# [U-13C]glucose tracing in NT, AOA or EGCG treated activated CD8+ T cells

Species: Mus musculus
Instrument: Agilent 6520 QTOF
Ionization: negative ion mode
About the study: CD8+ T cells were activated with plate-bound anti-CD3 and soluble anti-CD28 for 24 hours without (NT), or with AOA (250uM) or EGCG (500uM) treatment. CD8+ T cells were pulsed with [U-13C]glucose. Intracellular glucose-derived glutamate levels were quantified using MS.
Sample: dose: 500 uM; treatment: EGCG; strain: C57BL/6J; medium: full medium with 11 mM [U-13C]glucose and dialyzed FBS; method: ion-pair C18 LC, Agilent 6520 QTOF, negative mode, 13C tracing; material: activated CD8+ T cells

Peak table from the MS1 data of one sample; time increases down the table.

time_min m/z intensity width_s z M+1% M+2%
3.78 327.008 1.9e3 17 - - -
3.78 313.013 1.8e3 1 - - -
3.78 441.015 1.8e3 7 - - -
3.78 283.007 1.7e3 4 - - -
3.78 539.015 1.1e3 8 - - -
3.79 291.008 2.7e3 7 - - -
3.79 241.007 2.7e3 18 - - -
3.79 251.003 1.8e3 5 - - -
3.79 393.007 1.6e3 6 - - -
3.79 173.009 1.6e3 2 - - -
3.79 275.002 1.3e3 1 - - -
3.79 211.003 1.2e3 3 - - -
3.79 533.019 1.2e3 10 - - -
3.79 585.020 1.1e3 4 - - -
3.79 253.002 2.1e3 4 - - -
3.79 421.010 1.7e3 3 - - -
3.79 395.008 1.7e3 3 - - -
3.79 229.001 1.7e3 3 - - -
3.79 439.012 1.6e3 7 - - -
3.79 287.010 1.5e3 2 - - -
3.79 231.002 1.4e3 2 - - -
3.79 407.012 1.4e3 4 - - -
3.80 217.013 2.3e3 6 - - -
3.80 162.067 2.0e3 9 - - -
3.80 219.000 1.7e3 9 - - -
3.80 369.010 1.6e3 5 - - -
3.80 321.005 1.6e3 2 - - -
3.80 103.004 4.4e3 10 - - -
3.80 59.014 2.7e3 10 - - -
3.80 361.008 1.8e3 8 - - -
3.80 289.013 1.8e3 6 - - -
3.80 411.009 1.6e3 3 - - -
3.80 311.008 1.4e3 7 - - -
3.80 483.020 1.2e3 2 - - -
3.80 301.005 1.7e3 2 - - -
3.80 345.006 1.7e3 4 - - -
3.80 409.007 1.6e3 2 - - -
3.80 495.023 1.5e3 2 - - -
3.80 531.009 1.4e3 18 - - -
3.80 475.013 1.3e3 11 - - -
3.80 461.020 1.1e3 5 - - -
3.81 150.034 2.4e3 10 - - -
3.81 160.060 2.2e3 10 - - -
3.81 315.011 1.7e3 4 - - -
3.81 353.009 1.5e3 13 - - -
3.81 271.006 1.3e3 4 - - -
3.81 183.000 1.2e3 2 - - -
3.81 225.002 1.9e3 9 - - -
3.81 269.129 1.5e3 4 - - -
3.81 237.059 1.5e3 4 - - -
3.81 509.016 1.1e3 4 - - -
3.82 277.003 2.2e3 4 - - -
3.82 331.010 1.9e3 7 - - -
3.82 105.019 3.0e3 11 - - -
3.82 427.017 1.4e3 3 - - -
3.82 457.018 1.3e3 3 - - -
3.82 497.013 1.2e3 2 - - -
3.83 295.007 1.9e3 8 - - -
3.83 269.000 1.7e3 12 - - -
3.83 313.011 1.4e3 5 - - -
3.83 244.998 2.0e3 8 - - -
3.83 395.013 1.7e3 8 - - -
3.83 163.000 1.6e3 1 - - -
3.83 457.010 1.5e3 3 - - -
3.83 407.006 1.3e3 4 - - -
3.83 425.009 1.2e3 3 - - -
3.84 385.007 1.9e3 30 - - -
3.84 455.013 1.7e3 8 - - -
3.84 265.005 1.6e3 7 - - -
3.84 283.009 1.4e3 2 - - -
3.84 483.014 1.2e3 2 - - -
3.84 549.015 1.2e3 10 - - -
3.84 541.025 1.2e3 11 - - -
3.84 245.987 1.7e3 16 - - -
3.84 389.009 1.4e3 5 - - -
3.84 429.013 1.4e3 10 - - -
3.84 71.014 1.4e3 9 - - -
3.84 421.013 1.3e3 6 - - -
3.84 239.004 1.2e3 4 - - -
3.85 149.035 4.2e3 11 - - -
3.85 237.056 1.8e3 1 - - -
3.85 193.004 1.5e3 3 - - -
3.85 455.017 1.3e3 4 - - -
3.85 519.016 1.2e3 11 - - -
3.85 411.012 1.2e3 8 - - -
3.85 511.019 1.1e3 8 - - -
3.86 287.006 1.7e3 4 - - -
3.86 307.006 1.5e3 4 - - -
3.86 545.018 1.3e3 8 - - -
3.86 223.010 1.3e3 1 - - -
3.86 148.038 2.8e3 2 - - -
3.86 291.014 2.3e3 7 - - -
3.86 255.010 1.3e3 3 - - -
3.86 232.051 3.1e3 12 - - -
3.86 151.043 1.8e3 9 - - -
3.86 383.015 1.4e3 3 - - -
3.87 234.053 3.8e3 13 - - -
3.87 373.006 1.8e3 8 - - -
3.87 283.005 1.8e3 4 - - -
3.87 333.008 1.7e3 6 - - -
3.87 301.004 1.7e3 7 - - -
3.87 162.997 1.3e3 1 - - -
3.87 347.011 1.1e3 6 - - -
3.87 345.009 1.5e3 7 - - -
3.87 481.012 1.4e3 9 - - -
3.87 339.007 1.4e3 7 - - -
3.87 397.016 1.3e3 5 - - -
3.87 493.016 1.3e3 7 - - -
3.87 189.041 1.1e3 2 - - -
3.88 319.008 1.7e3 8 - - -
3.88 353.013 1.4e3 2 - - -
3.88 379.005 1.3e3 3 - - -
3.88 467.013 1.2e3 7 - - -
3.88 407.012 1.1e3 4 - - -
3.88 335.005 2.1e3 8 - - -
3.88 253.000 1.6e3 3 - - -
3.88 363.018 1.5e3 1 - - -
3.88 207.006 1.3e3 9 - - -
3.88 483.018 1.2e3 4 - - -
3.88 118.014 2.2e3 21 - - -
3.88 238.999 1.2e3 4 - - -
3.88 461.016 1.2e3 8 - - -
3.88 165.015 1.1e3 5 - - -
3.88 171.000 1.1e3 1 - - -
3.89 146.045 2.2e3 11 - - -
3.89 321.010 1.6e3 4 - - -
3.89 251.007 1.4e3 5 - - -
3.89 223.007 1.2e3 2 - - -
3.89 447.015 1.2e3 1 1 46 -
3.89 236.058 3.5e3 13 - - -
3.89 116.005 1.6e3 49 - - -
3.89 437.013 1.3e3 6 - - -
3.89 581.003 1.1e3 3 - - -
3.90 237.059 1.9e3 5 - - -
3.90 449.007 1.4e3 2 1 44 -
3.90 307.001 1.7e3 7 - - -
3.90 383.009 1.5e3 5 - - -
3.90 409.004 1.2e3 3 - - -
3.90 267.006 1.8e3 3 - - -
3.90 115.046 1.7e3 2 - - -
3.90 445.012 1.5e3 4 - - -
3.90 265.002 1.4e3 2 - - -
3.90 285.125 1.3e3 4 - - -
3.90 379.011 1.1e3 4 - - -
3.91 441.010 1.2e3 5 - - -
3.91 283.010 1.1e3 2 - - -
3.91 323.006 1.6e3 2 - - -
3.91 315.007 1.3e3 2 - - -
3.91 387.007 1.2e3 2 - - -
3.92 309.000 1.8e3 2 - - -
3.92 291.011 1.8e3 3 - - -
3.92 381.006 1.4e3 2 - - -
3.92 439.013 1.1e3 1 - - -
3.93 236.995 1.2e3 2 - - -
3.93 268.995 1.4e3 2 - - -
3.93 146.966 1.4e3 9 - - -
3.93 139.006 1.8e3 6 - - -
3.93 252.997 1.3e3 7 - - -
3.93 281.023 1.2e3 1 - - -
3.94 369.004 1.2e3 7 - - -
3.94 319.002 1.4e3 5 - - -
3.94 345.002 1.2e3 2 - - -
3.95 247.030 1.3e3 2 - - -
3.95 241.005 1.1e3 6 - - -
3.95 421.007 1.1e3 2 - - -
3.95 449.011 1.1e3 2 - - -
3.97 235.001 1.4e3 7 - - -
3.97 285.003 1.2e3 5 - - -
3.97 303.005 1.2e3 3 - - -
3.97 399.011 1.2e3 2 - - -
3.97 244.997 1.1e3 5 - - -
3.99 146.967 1.3e3 5 - - -
3.99 145.004 1.2e3 3 - - -
3.99 217.993 1.8e3 9 - - -
4.00 276.028 3.6e3 9 - - -
4.00 174.041 2.3e3 8 - - -
4.01 147.030 2.0e3 4 - - -
4.01 381.011 1.1e3 1 - - -
4.01 281.034 1.6e3 6 - - -
4.02 279.035 4.0e3 10 - - -
4.02 280.039 2.1e3 9 - - -
4.03 301.120 4.3e3 2 - - -
4.03 135.123 1.2e3 4 - - -
4.03 274.026 1.6e3 9 - - -
4.05 148.050 1.7e3 2 - - -
4.06 177.001 1.1e3 3 - - -
4.07 188.039 4.5e3 1 - - -
4.07 220.990 1.9e3 4 - - -
4.10 110.975 1.5e3 3 - - -
4.10 280.038 1.2e3 1 - - -
4.11 171.011 2.9e3 1 - - -
4.12 119.028 1.5e3 3 - - -
4.13 226.989 2.8e3 11 - - -
4.13 111.008 1.2e3 2 - - -
4.14 131.025 4.5e3 2 - - -
4.14 179.030 3.8e3 2 - - -
4.14 112.012 2.5e3 2 - - -
4.14 86.032 1.6e3 2 - - -
4.14 85.028 1.2e3 2 - - -
4.14 130.993 1.2e3 8 - - -
4.14 278.032 1.6e3 4 - - -
4.14 87.035 1.1e3 2 - - -
4.14 273.128 2.1e3 4 - - -
4.14 373.005 1.3e3 11 - - -
4.14 259.003 1.2e3 15 - - -
4.14 437.010 1.1e3 19 - - -
4.15 127.002 1.3e3 3 - - -
4.16 457.235 1.9e3 3 1 29 -
4.16 259.000 1.5e3 8 - - -
4.16 244.996 1.3e3 9 - - -
4.16 433.013 1.2e3 7 - - -
4.16 417.007 1.1e3 14 - - -
4.17 194.992 1.6e3 17 - - -
4.18 435.252 1.8e3 3 - - -
4.18 309.001 1.2e3 12 - - -
4.18 144.994 2.4e3 9 - - -
4.18 277.017 1.5e3 2 - - -
4.18 100.932 1.1e3 8 - - -
4.19 241.007 1.5e3 7 - - -
4.19 175.025 4.2e3 4 - - -
4.19 161.012 1.8e3 3 - - -
4.19 291.006 1.5e3 15 - - -
4.19 323.006 1.2e3 1 - - -
4.19 391.000 1.3e3 3 - - -
4.20 117.017 4.0e3 5 - - -
4.20 128.015 3.6e3 3 - - -
4.20 154.966 2.1e3 1 - - -
4.20 128.011 4.0e3 2 - - -
4.21 182.990 2.0e3 18 - - -
4.21 353.041 1.9e3 4 - - -
4.21 405.009 1.2e3 19 - - -
4.21 226.991 2.2e3 7 - - -
4.21 128.931 1.6e3 1 - - -
4.22 176.045 1.7e3 3 - - -
4.22 351.018 1.1e3 2 - - -
4.23 341.003 1.2e3 12 - - -
4.23 393.000 1.2e3 2 - - -
4.24 130.993 1.2e3 17 - - -
4.24 355.010 1.1e3 8 - - -
4.25 268.997 1.1e3 2 - - -
4.25 482.294 2.3e3 2 1 32 -
4.25 119.034 2.2e3 19 - - -
4.25 360.998 1.1e3 3 - - -
4.25 209.004 1.4e3 18 - - -
4.27 296.986 2.0e3 19 - - -
4.28 144.997 2.0e3 1 - - -
4.28 528.274 1.9e3 5 - - -
4.28 176.998 1.3e3 10 - - -
4.28 157.024 1.2e3 4 - - -
4.29 200.989 1.1e3 3 - - -
4.29 191.054 4.0e3 11 - - -
4.29 357.004 1.1e3 6 - - -
4.30 115.001 2.3e3 2 - - -
4.30 144.994 2.1e3 16 - - -
4.30 134.865 1.3e3 12 - - -
4.32 226.988 2.0e3 3 - - -
4.32 272.119 1.2e3 4 - - -
4.33 163.059 1.8e3 7 - - -
4.33 132.867 1.1e3 11 - - -
4.34 280.135 1.2e3 4 2 26 -
4.34 122.976 1.5e3 7 - - -
4.34 287.142 1.4e3 7 - - -
4.35 181.070 2.7e3 8 - - -
4.35 171.042 1.3e3 7 - - -
4.36 189.034 2.0e3 9 - - -
4.36 274.127 2.2e3 6 2 28 -
4.37 185.010 1.6e3 3 - - -
4.37 195.809 1.6e3 5 - - -
4.38 197.808 1.9e3 6 - - -
4.38 96.967 1.3e3 9 - - -
4.39 226.991 3.0e3 4 - - -
4.40 241.757 1.5e3 6 - - -
4.40 259.111 1.7e3 6 - - -
4.40 122.976 1.4e3 12 - - -
4.40 241.755 1.3e3 3 - - -
4.41 140.987 2.2e3 2 - - -
4.42 465.143 2.0e3 5 1 26 -
4.42 191.053 1.8e3 4 - - -
4.42 128.014 2.3e3 2 - - -
4.42 498.289 1.8e3 5 1 33 -
4.43 80.916 1.6e3 5 - - -
4.43 224.762 1.7e3 5 - - -
4.44 226.988 2.7e3 3 - - -
4.45 144.995 1.5e3 3 - - -
4.45 287.703 1.4e3 5 - - -
4.45 294.687 2.1e3 4 - - -
4.45 329.657 1.9e3 4 - - -
4.45 78.918 1.7e3 5 - - -
4.46 375.603 4.1e3 4 - - -
4.46 331.654 2.6e3 4 - - -
4.46 373.606 2.6e3 4 - - -
4.46 377.602 2.3e3 4 - - -
4.46 285.707 2.0e3 5 - - -
4.46 296.685 2.3e3 3 - - -
4.46 222.764 2.2e3 5 - - -
4.46 999.921 2.2e3 4 1 26 85
4.47 528.274 2.8e3 2 1 27 -
4.47 531.288 1.2e3 2 1 54 -
4.48 305.013 1.5e3 3 - - -
4.49 226.993 4.3e3 3 - - -
4.49 228.994 1.4e3 3 - - -
4.51 296.985 1.6e3 4 - - -
4.52 464.314 1.6e3 5 1 42 -
4.53 172.993 2.8e3 2 - - -
4.53 612.329 2.4e3 5 - - -
4.54 614.345 1.7e3 5 - - -
4.55 588.330 4.3e3 5 1 32 -
4.55 590.343 2.0e3 5 1 36 -
4.56 558.330 1.9e3 6 1 35 -
4.57 436.283 3.1e3 5 1 31 -
4.57 556.321 1.9e3 3 - - -
4.57 439.293 1.3e3 4 - - -
4.58 554.351 2.3e3 4 - - -
4.58 506.326 1.6e3 5 1 24 -
4.58 187.071 1.7e3 6 - - -
4.59 564.330 2.0e3 4 1 36 -
4.60 189.078 2.4e3 7 - - -
4.60 530.301 3.8e3 4 - - -
4.60 552.358 1.6e3 4 - - -
4.61 555.370 1.4e3 6 - - -
4.61 533.311 1.2e3 4 - - -
4.61 532.300 1.5e3 3 - - -
4.61 553.371 1.4e3 4 - - -
4.61 551.364 1.2e3 2 - - -
4.62 531.306 1.4e3 4 - - -
4.63 163.059 2.7e3 8 - - -
4.63 538.316 3.5e3 3 1 34 -
4.64 524.279 1.3e3 1 - - -
4.64 226.990 2.3e3 7 - - -
4.64 526.322 2.0e3 2 - - -
4.64 483.317 1.3e3 5 1 23 -
4.65 612.331 2.9e3 2 1 37 -
4.65 194.995 1.7e3 4 - - -
4.65 464.315 1.7e3 2 - - -
4.65 614.347 2.4e3 2 1 43 -
4.66 226.987 2.2e3 9 - - -
4.66 558.327 1.9e3 2 1 36 26
4.66 588.329 4.3e3 2 1 37 -
4.66 478.294 2.7e3 3 - - -
4.67 590.344 2.6e3 2 1 26 -
4.67 571.367 1.1e3 1 - - -
4.67 163.022 1.8e3 7 - - -
4.68 556.319 2.1e3 1 1 39 -
4.68 512.299 1.4e3 2 1 29 -
4.68 220.092 1.3e3 5 - - -
4.68 506.323 1.2e3 3 1 35 -
4.69 554.350 2.3e3 2 - - -
4.69 436.283 3.1e3 2 1 27 -
4.69 439.294 1.4e3 2 - - -
4.69 555.363 1.2e3 2 - - -
4.70 452.277 3.9e3 3 1 24 10
4.70 455.288 2.4e3 3 1 22 -
4.70 564.329 2.4e3 2 1 31 -
4.70 114.995 1.6e3 10 - - -
4.70 552.360 1.4e3 2 - - -
4.71 553.369 1.8e3 1 - - -
4.71 530.301 4.0e3 2 1 31 44
4.71 555.378 1.4e3 1 - - -
4.71 533.308 1.2e3 2 - - -
4.72 296.987 1.6e3 17 - - -
4.72 182.990 1.3e3 16 - - -
4.72 163.054 1.1e3 2 - - -
4.73 114.993 1.4e3 5 - - -
4.73 538.315 3.8e3 2 1 29 -
4.74 524.279 1.1e3 2 - - -
4.74 526.327 2.1e3 3 - - -
4.75 526.335 2.2e3 2 - - -
4.75 500.278 1.7e3 2 1 30 -
4.75 967.005 1.3e3 12 - - -
4.75 483.321 1.1e3 4 1 50 -
4.77 478.294 2.9e3 2 1 33 -
4.77 512.300 1.8e3 2 1 23 -
4.77 144.993 1.5e3 18 - - -
4.79 284.056 1.2e3 2 - - -
4.80 452.276 4.2e3 2 - - -
4.80 455.287 2.2e3 2 - - -
4.82 250.084 1.3e3 5 - - -
4.82 294.083 1.3e3 5 - - -
4.83 248.078 3.5e3 6 - - -
4.83 249.081 1.4e3 6 - - -
4.85 243.061 1.9e3 6 - - -
4.85 163.021 1.4e3 8 - - -
4.85 226.985 1.3e3 9 - - -
4.86 136.032 1.6e3 6 - - -
4.86 223.117 2.0e3 6 - - -
4.87 1034.992 1.4e3 16 - - -
4.88 135.030 3.9e3 7 - - -
4.88 175.016 1.2e3 2 - - -
4.88 233.067 1.2e3 5 - - -
4.90 296.989 1.3e3 5 - - -
4.90 128.959 1.3e3 13 - - -
4.91 170.996 2.9e3 3 - - -
4.92 114.991 1.5e3 15 - - -
4.92 175.028 1.6e3 1 - - -
4.92 425.013 1.2e3 11 - - -
4.93 427.018 1.2e3 12 - - -
4.96 175.032 2.3e3 4 - - -
4.96 132.029 1.2e3 4 - - -
4.96 209.065 1.5e3 5 - - -
4.98 296.985 1.6e3 5 - - -
